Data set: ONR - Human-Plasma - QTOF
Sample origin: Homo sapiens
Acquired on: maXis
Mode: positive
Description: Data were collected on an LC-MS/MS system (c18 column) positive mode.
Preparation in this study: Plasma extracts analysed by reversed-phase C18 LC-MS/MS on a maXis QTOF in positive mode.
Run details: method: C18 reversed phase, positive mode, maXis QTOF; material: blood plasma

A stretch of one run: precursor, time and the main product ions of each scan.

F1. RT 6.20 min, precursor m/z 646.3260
│ m/e │ RA │
│ 469.2931 │ 100 │
│ 470.2930 │ 33 │
│ 451.2810 │ 22 │
│ 646.3289 │ 12 │
│ 511.3076 │ 4 │
│ 452.2852 │ 4 │

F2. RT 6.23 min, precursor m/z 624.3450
│ m/e │ RA │
│ 622.0289 │ 100 │
│ 540.0059 │ 12 │
│ 477.9888 │ 5 │
│ 558.0172 │ 4 │

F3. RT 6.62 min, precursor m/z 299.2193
│ m/e │ RA │
│ 299.2188 │ 100 │
│ 247.1248 │ 20 │
│ 211.1009 │ 20 │
│ 229.1105 │ 14 │
│ 265.1312 │ 9 │
│ 145.1038 │ 4 │
│ 276.1538 │ 3 │
│ 215.1069 │ 3 │

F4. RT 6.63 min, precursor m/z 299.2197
│ m/e │ RA │
│ 299.2198 │ 100 │
│ 267.0027 │ 10 │
│ 133.0655 │ 9 │
│ 247.1247 │ 8 │
│ 211.1023 │ 8 │
│ 265.0206 │ 7 │
│ 229.1114 │ 6 │
│ 283.0328 │ 6 │
│ 153.1321 │ 6 │
│ 250.9495 │ 5 │
│ 282.0536 │ 5 │
│ 207.0335 │ 5 │
│ 268.0027 │ 5 │

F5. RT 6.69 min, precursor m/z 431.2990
│ m/e │ RA │
│ 431.2996 │ 100 │
│ 373.2271 │ 10 │
│ 355.2197 │ 4 │
│ 225.0888 │ 4 │
│ 369.1982 │ 4 │
│ 80.9477 │ 4 │

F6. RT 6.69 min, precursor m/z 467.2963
│ m/e │ RA │
│ 467.2970 │ 100 │
│ 465.2873 │ 12 │
│ 395.2094 │ 7 │

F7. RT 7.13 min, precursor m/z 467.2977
│ m/e │ RA │
│ 467.2961 │ 100 │

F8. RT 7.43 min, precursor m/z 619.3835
│ m/e │ RA │
│ 540.0063 │ 100 │
│ 477.9901 │ 30 │
│ 558.0171 │ 29 │
│ 393.9706 │ 25 │
│ 475.9932 │ 21 │
│ 455.9882 │ 16 │
│ 415.9717 │ 14 │
│ 413.9758 │ 13 │
│ 331.9552 │ 9 │
│ 351.9604 │ 9 │
│ 541.0110 │ 7 │
│ 289.9450 │ 5 │
│ 457.9878 │ 5 │
│ 478.9837 │ 5 │
│ 353.9576 │ 4 │

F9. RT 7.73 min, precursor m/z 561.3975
│ m/e │ RA │
│ 561.3985 │ 100 │
│ 343.2223 │ 9 │
│ 559.4003 │ 6 │

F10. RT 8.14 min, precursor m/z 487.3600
│ m/e │ RA │
│ 487.3606 │ 100 │
│ 375.1716 │ 29 │
│ 319.1099 │ 18 │
│ 376.1740 │ 10 │
│ 263.0495 │ 9 │
│ 320.1122 │ 4 │
│ 431.2275 │ 4 │
│ 377.1876 │ 2 │
│ 485.3152 │ 1 │
│ 264.0492 │ 1 │
│ 413.3429 │ 1 │

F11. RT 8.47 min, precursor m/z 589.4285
│ m/e │ RA │
│ 589.4263 │ 100 │
│ 587.5515 │ 19 │
│ 533.3239 │ 7 │
│ 82.9447 │ 5 │

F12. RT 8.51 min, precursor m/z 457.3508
│ m/e │ RA │
│ 457.3508 │ 100 │
│ 343.2222 │ 11 │
│ 344.2235 │ 2 │
│ 135.1168 │ 2 │
│ 137.0568 │ 2 │
│ 123.0408 │ 2 │
│ 345.2377 │ 1 │
│ 197.0772 │ 1 │

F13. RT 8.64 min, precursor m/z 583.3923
│ m/e │ RA │
│ 583.3931 │ 100 │
│ 581.3640 │ 7 │
│ 140.0683 │ 6 │
│ 80.9491 │ 5 │

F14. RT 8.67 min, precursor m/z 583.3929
│ m/e │ RA │
│ 583.3930 │ 100 │
│ 581.3690 │ 7 │
│ 209.0849 │ 4 │
│ 255.2290 │ 4 │

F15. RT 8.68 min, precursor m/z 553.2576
│ m/e │ RA │
│ 553.2569 │ 100 │
│ 550.6292 │ 100 │
│ 551.6332 │ 59 │
│ 419.1809 │ 7 │

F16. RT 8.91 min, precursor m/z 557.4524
│ m/e │ RA │
│ 301.2120 │ 100 │
│ 302.2153 │ 20 │

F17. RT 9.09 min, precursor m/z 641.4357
│ m/e │ RA │
│ 641.4335 │ 100 │
│ 283.2634 │ 27 │
│ 311.2988 │ 17 │
│ 312.3045 │ 9 │
│ 165.9258 │ 6 │
│ 638.6216 │ 5 │
│ 284.2660 │ 5 │
│ 391.3147 │ 4 │
│ 193.0839 │ 4 │
│ 607.3954 │ 4 │
│ 406.4400 │ 4 │
│ 244.8447 │ 4 │
│ 80.9488 │ 4 │
│ 238.1153 │ 4 │
│ 639.4055 │ 4 │

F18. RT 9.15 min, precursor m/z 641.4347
│ m/e │ RA │
│ 641.4345 │ 100 │
│ 283.2632 │ 38 │
│ 311.2942 │ 18 │
│ 312.3020 │ 12 │
│ 639.6175 │ 7 │
│ 391.3015 │ 6 │
│ 121.0124 │ 6 │
│ 245.1380 │ 5 │
│ 267.1227 │ 5 │

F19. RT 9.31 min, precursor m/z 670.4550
│ m/e │ RA │
│ 670.4575 │ 100 │
│ 311.2947 │ 12 │
│ 123.0421 │ 8 │
│ 312.2993 │ 7 │
│ 283.2615 │ 6 │
│ 237.1096 │ 5 │
│ 221.1189 │ 4 │
│ 389.2555 │ 4 │
│ 209.0786 │ 4 │
│ 631.1512 │ 4 │

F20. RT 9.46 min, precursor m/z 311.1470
│ m/e │ RA │
│ 161.0968 │ 100 │

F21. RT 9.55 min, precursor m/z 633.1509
│ m/e │ RA │
│ 633.1503 │ 100 │
│ 357.0688 │ 12 │
│ 355.0714 │ 5 │
│ 356.0710 │ 5 │
│ 223.0637 │ 5 │
│ 224.0637 │ 4 │
│ 287.0070 │ 3 │
│ 285.0081 │ 3 │
│ 283.0511 │ 3 │
│ 301.0600 │ 3 │
│ 358.0659 │ 3 │
│ 361.0308 │ 3 │
│ 299.0641 │ 3 │
│ 300.0616 │ 3 │
│ 225.0522 │ 2 │
│ 302.0631 │ 2 │
│ 359.0667 │ 2 │
│ 207.0325 │ 2 │
│ 268.9981 │ 2 │
│ 268.0008 │ 2 │
│ 286.0074 │ 2 │
│ 360.0266 │ 2 │

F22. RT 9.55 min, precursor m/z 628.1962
│ m/e │ RA │
│ 355.0706 │ 100 │
│ 223.0654 │ 43 │
│ 299.0634 │ 32 │
│ 285.0114 │ 29 │
│ 356.0722 │ 22 │
│ 371.1026 │ 18 │
│ 357.0720 │ 17 │
│ 359.0265 │ 17 │
│ 341.0177 │ 15 │
│ 266.9990 │ 15 │
│ 281.0502 │ 14 │
│ 225.0485 │ 11 │
│ 300.0648 │ 10 │
│ 224.0639 │ 9 │
│ 149.0442 │ 8 │
│ 372.1034 │ 8 │
│ 430.0830 │ 8 │
│ 429.0889 │ 6 │
│ 73.0480 │ 6 │
│ 301.0585 │ 6 │
│ 286.0127 │ 6 │
│ 283.0475 │ 5 │

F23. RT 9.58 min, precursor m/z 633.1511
│ m/e │ RA │
│ 633.1512 │ 100 │
│ 357.0695 │ 18 │
│ 223.0613 │ 9 │
│ 184.8898 │ 6 │
│ 358.0680 │ 6 │
│ 343.0117 │ 5 │
│ 356.0721 │ 5 │
│ 227.0439 │ 5 │
│ 249.1078 │ 5 │
│ 300.0626 │ 5 │
│ 301.0605 │ 4 │
│ 149.0447 │ 4 │
│ 285.0043 │ 4 │
│ 267.0013 │ 4 │
│ 224.0696 │ 4 │
│ 355.0690 │ 4 │
│ 251.0904 │ 3 │

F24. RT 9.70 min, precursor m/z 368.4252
│ m/e │ RA │
│ 368.4277 │ 100 │
│ 237.1124 │ 10 │

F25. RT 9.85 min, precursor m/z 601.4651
│ m/e │ RA │
│ 601.4680 │ 100 │
│ 196.8648 │ 6 │
│ 209.0785 │ 5 │
│ 427.2791 │ 5 │
│ 184.8923 │ 5 │

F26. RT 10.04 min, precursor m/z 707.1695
│ m/e │ RA │
│ 707.1708 │ 100 │
│ 357.0721 │ 11 │
│ 355.0706 │ 10 │
│ 356.0710 │ 7 │
│ 223.0632 │ 7 │
│ 299.0656 │ 4 │
│ 373.1072 │ 4 │
│ 225.0570 │ 4 │
│ 285.0082 │ 3 │
│ 287.0062 │ 3 │
│ 431.0879 │ 3 │
│ 301.0614 │ 3 │
│ 361.0260 │ 3 │
│ 282.0516 │ 3 │
│ 343.0157 │ 3 │
│ 300.0630 │ 3 │
│ 224.0626 │ 3 │
│ 358.0736 │ 3 │
│ 297.0865 │ 2 │
│ 359.0308 │ 2 │
│ 360.0345 │ 2 │
│ 73.0458 │ 2 │

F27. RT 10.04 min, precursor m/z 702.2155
│ m/e │ RA │
│ 355.0711 │ 100 │
│ 299.0643 │ 41 │
│ 223.0646 │ 37 │
│ 356.0716 │ 31 │
│ 359.0286 │ 29 │
│ 371.1017 │ 26 │
│ 285.0097 │ 25 │
│ 429.0866 │ 23 │
│ 357.0698 │ 20 │
│ 341.0197 │ 18 │
│ 281.0516 │ 17 │
│ 360.0284 │ 15 │
│ 225.0464 │ 12 │
│ 266.9984 │ 11 │
│ 300.0655 │ 10 │
│ 372.1021 │ 9 │
│ 430.0919 │ 9 │
│ 167.0556 │ 8 │
│ 342.0177 │ 8 │
│ 282.0515 │ 8 │
│ 73.0479 │ 8 │
│ 445.1218 │ 6 │

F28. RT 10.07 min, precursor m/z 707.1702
│ m/e │ RA │
│ 707.1717 │ 100 │
│ 357.0673 │ 11 │
│ 355.0682 │ 10 │
│ 356.0715 │ 9 │
│ 373.1022 │ 7 │
│ 301.0602 │ 6 │
│ 223.0634 │ 6 │
│ 361.0329 │ 5 │
│ 224.0641 │ 4 │
│ 360.0237 │ 4 │
│ 300.0608 │ 4 │
│ 123.0428 │ 3 │
│ 358.0679 │ 3 │
│ 298.0817 │ 3 │
│ 225.0603 │ 3 │
│ 282.0486 │ 3 │
│ 371.1018 │ 3 │
│ 285.0086 │ 3 │
│ 286.0125 │ 2 │
│ 705.4899 │ 2 │
│ 281.0541 │ 2 │
│ 297.0829 │ 2 │

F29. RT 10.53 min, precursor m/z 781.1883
│ m/e │ RA │
│ 781.1885 │ 100 │
│ 357.0685 │ 13 │
│ 355.0729 │ 12 │
│ 356.0701 │ 8 │
│ 299.0648 │ 6 │
│ 223.0655 │ 5 │
│ 300.0632 │ 5 │
│ 360.0308 │ 4 │
│ 359.0321 │ 3 │
│ 371.1027 │ 3 │
│ 281.0503 │ 3 │
│ 285.0116 │ 3 │
│ 224.0647 │ 3 │
│ 301.0603 │ 3 │
│ 358.0678 │ 3 │
│ 361.0256 │ 3 │
│ 373.1012 │ 2 │
│ 432.0912 │ 2 │
│ 149.0450 │ 2 │
│ 431.0882 │ 2 │
│ 341.0167 │ 2 │
│ 430.0943 │ 2 │

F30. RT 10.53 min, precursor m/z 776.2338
│ m/e │ RA │
│ 355.0696 │ 100 │
│ 299.0628 │ 44 │
│ 356.0701 │ 37 │
│ 371.1002 │ 33 │
│ 223.0643 │ 29 │
│ 359.0294 │ 27 │
│ 429.0898 │ 19 │
│ 357.0671 │ 19 │
│ 281.0507 │ 18 │
│ 285.0103 │ 18 │
│ 373.0965 │ 11 │
│ 341.0176 │ 11 │
│ 300.0627 │ 10 │
│ 267.0011 │ 10 │
│ 360.0305 │ 9 │
│ 372.1040 │ 9 │
│ 286.0110 │ 8 │
│ 445.1173 │ 8 │
│ 297.0830 │ 8 │
│ 430.0876 │ 8 │
│ 225.0478 │ 7 │
│ 342.0201 │ 7 │

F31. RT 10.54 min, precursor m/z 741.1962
│ m/e │ RA │
│ 299.0619 │ 100 │
│ 359.0300 │ 56 │
│ 281.0503 │ 43 │
│ 415.0340 │ 33 │
│ 239.0944 │ 27 │
│ 341.0204 │ 27 │
│ 225.0452 │ 23 │
│ 300.0615 │ 21 │
│ 149.0443 │ 19 │
│ 147.0673 │ 18 │
│ 301.0606 │ 17 │
│ 355.0722 │ 16 │
│ 221.0847 │ 13 │
│ 282.0533 │ 13 │
│ 344.9751 │ 13 │
│ 360.0318 │ 12 │
│ 326.9659 │ 11 │
│ 167.0558 │ 11 │
│ 417.0348 │ 10 │
│ 361.0335 │ 10 │
│ 362.0259 │ 9 │
│ 430.0902 │ 9 │

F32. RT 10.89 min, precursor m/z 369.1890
│ m/e │ RA │
│ 88.0766 │ 100 │
│ 223.0941 │ 62 │
│ 367.1731 │ 61 │
│ 209.0804 │ 59 │
│ 95.0861 │ 58 │
│ 181.0817 │ 56 │
│ 279.1193 │ 54 │
│ 123.0445 │ 52 │
│ 237.1085 │ 48 │
│ 195.0954 │ 41 │
│ 221.1114 │ 39 │
│ 137.0962 │ 36 │

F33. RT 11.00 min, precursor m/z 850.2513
│ m/e │ RA │
│ 355.0701 │ 100 │
│ 356.0712 │ 38 │
│ 371.1026 │ 31 │
│ 223.0658 │ 28 │
│ 299.0630 │ 26 │
│ 359.0303 │ 25 │
│ 429.0897 │ 19 │
│ 285.0089 │ 17 │
│ 357.0710 │ 14 │
│ 341.0181 │ 13 │
│ 281.0537 │ 12 │
│ 297.0837 │ 11 │
│ 372.1039 │ 11 │
│ 445.1206 │ 11 │
│ 430.0901 │ 10 │
│ 373.0908 │ 9 │
│ 266.9988 │ 9 │
│ 360.0309 │ 9 │
│ 221.0842 │ 7 │
│ 415.0368 │ 7 │
│ 225.0439 │ 6 │
│ 167.0554 │ 6 │

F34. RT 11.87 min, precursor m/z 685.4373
│ m/e │ RA │
│ 685.4373 │ 100 │

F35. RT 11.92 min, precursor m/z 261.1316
│ m/e │ RA │
│ 261.1317 │ 100 │
│ 161.0977 │ 14 │
│ 259.1120 │ 7 │
│ 179.1095 │ 5 │
│ 175.1175 │ 5 │

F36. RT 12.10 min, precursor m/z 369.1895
│ m/e │ RA │
│ 181.0840 │ 100 │
│ 123.0426 │ 94 │
│ 197.0796 │ 81 │
│ 209.0807 │ 81 │
│ 237.1110 │ 67 │
│ 367.1764 │ 67 │
│ 293.1376 │ 65 │
│ 223.0914 │ 58 │
│ 369.1926 │ 57 │
│ 177.0913 │ 51 │
│ 183.0618 │ 50 │
│ 295.1574 │ 39 │
│ 179.0719 │ 38 │
│ 235.1328 │ 38 │
│ 309.1283 │ 38 │
│ 164.0818 │ 36 │

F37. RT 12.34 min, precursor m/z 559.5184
│ m/e │ RA │
│ 559.5202 │ 100 │
│ 123.0416 │ 8 │
│ 90.9768 │ 7 │
│ 197.0787 │ 6 │
│ 209.0766 │ 6 │
│ 557.4323 │ 5 │
│ 557.4942 │ 5 │
│ 181.0862 │ 5 │
│ 195.1017 │ 5 │
│ 283.1131 │ 4 │
│ 237.1123 │ 4 │
│ 251.1254 │ 4 │
│ 132.9879 │ 4 │
│ 137.0557 │ 4 │
│ 267.1140 │ 4 │
│ 313.1634 │ 3 │
│ 183.0607 │ 3 │
│ 557.3307 │ 3 │
│ 315.1164 │ 3 │
│ 351.1813 │ 3 │
│ 179.1039 │ 3 │
│ 311.1488 │ 3 │

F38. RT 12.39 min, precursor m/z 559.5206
│ m/e │ RA │
│ 559.5188 │ 100 │
│ 197.0780 │ 7 │
│ 123.0422 │ 7 │
│ 137.0600 │ 7 │
│ 181.0845 │ 6 │
│ 211.0930 │ 5 │
│ 107.9673 │ 4 │
│ 295.1527 │ 4 │
│ 223.0940 │ 4 │
│ 195.0997 │ 4 │
│ 209.0780 │ 4 │
│ 132.9871 │ 4 │
│ 295.1140 │ 4 │
│ 557.4315 │ 4 │
│ 235.1331 │ 4 │
│ 237.1076 │ 3 │
│ 557.4883 │ 3 │
│ 265.1044 │ 3 │
│ 267.1214 │ 3 │
│ 182.0877 │ 3 │
│ 179.1027 │ 3 │
│ 557.3745 │ 3 │

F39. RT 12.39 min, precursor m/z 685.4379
│ m/e │ RA │
│ 685.4363 │ 100 │
│ 181.0835 │ 18 │
│ 251.1236 │ 10 │
│ 683.6306 │ 10 │
│ 265.1045 │ 10 │
│ 311.1412 │ 10 │
│ 123.0420 │ 9 │
│ 195.1017 │ 9 │
│ 165.0543 │ 8 │
│ 329.1576 │ 8 │
│ 216.9216 │ 8 │
│ 313.1673 │ 7 │
│ 327.1488 │ 7 │
│ 197.0771 │ 7 │
│ 683.3426 │ 7 │
│ 682.5567 │ 6 │
│ 132.9897 │ 6 │
│ 182.0876 │ 6 │
│ 255.1205 │ 6 │
│ 311.1874 │ 6 │
│ 683.4485 │ 6 │
│ 209.0773 │ 6 │

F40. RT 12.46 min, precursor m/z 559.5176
│ m/e │ RA │
│ 559.5184 │ 100 │
│ 197.0768 │ 8 │
│ 181.0838 │ 7 │
│ 183.0644 │ 6 │
│ 123.0426 │ 5 │
│ 557.2629 │ 5 │
│ 205.0430 │ 5 │
│ 221.1176 │ 5 │
│ 135.0021 │ 4 │
│ 273.0808 │ 4 │
│ 140.0827 │ 4 │
│ 191.0293 │ 4 │
│ 409.2154 │ 4 │
│ 107.9665 │ 4 │
│ 195.1009 │ 4 │
│ 90.9775 │ 4 │
│ 205.0827 │ 4 │
│ 251.0924 │ 4 │
│ 162.9969 │ 3 │
│ 223.0984 │ 3 │
│ 206.8937 │ 3 │
│ 147.0044 │ 3 │

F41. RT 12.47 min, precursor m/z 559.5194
│ m/e │ RA │
│ 559.5168 │ 100 │
│ 123.0413 │ 12 │
│ 181.0835 │ 11 │
│ 197.0824 │ 9 │
│ 323.1501 │ 9 │
│ 231.0610 │ 9 │
│ 235.1298 │ 8 │
│ 209.0767 │ 7 │
│ 277.1438 │ 7 │
│ 163.0712 │ 6 │
│ 295.1513 │ 6 │
│ 193.0857 │ 5 │
│ 269.0992 │ 5 │
│ 90.9785 │ 5 │
│ 427.2303 │ 5 │
│ 557.3047 │ 5 │
│ 158.9633 │ 5 │
│ 341.1587 │ 5 │
│ 279.1188 │ 4 │
│ 195.0983 │ 4 │
│ 329.1601 │ 4 │
│ 137.0550 │ 4 │

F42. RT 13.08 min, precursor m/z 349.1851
│ m/e │ RA │
│ 349.1828 │ 100 │
│ 347.1707 │ 11 │
│ 123.0420 │ 8 │
│ 235.1329 │ 6 │
│ 175.0305 │ 5 │
│ 268.0602 │ 5 │
│ 291.1576 │ 5 │
│ 293.1331 │ 5 │
│ 64.9791 │ 5 │
│ 109.0651 │ 4 │

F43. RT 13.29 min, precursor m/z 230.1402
│ m/e │ RA │
│ 230.1385 │ 100 │
│ 107.0612 │ 35 │
│ 124.0874 │ 34 │
│ 149.0834 │ 33 │
│ 84.9593 │ 21 │
│ 148.0854 │ 20 │
│ 192.9125 │ 19 │
│ 174.8991 │ 16 │
│ 156.8896 │ 16 │
│ 128.8929 │ 14 │
│ 149.9400 │ 11 │
│ 172.0897 │ 7 │
│ 116.9523 │ 7 │
│ 125.0918 │ 7 │
│ 113.9631 │ 7 │
│ 108.0660 │ 6 │
│ 118.9674 │ 6 │
│ 146.9074 │ 6 │
│ 112.8997 │ 6 │
│ 145.9276 │ 6 │
│ 114.9183 │ 5 │
│ 128.9543 │ 5 │

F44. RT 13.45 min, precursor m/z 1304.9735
│ m/e │ RA │
│ 701.9617 │ 100 │
│ 703.9594 │ 38 │
│ 683.9525 │ 30 │
│ 711.9584 │ 14 │
│ 1304.9800 │ 13 │
│ 702.9717 │ 13 │
│ 685.9501 │ 10 │
│ 713.9621 │ 6 │
│ 704.9713 │ 5 │
│ 622.0381 │ 4 │
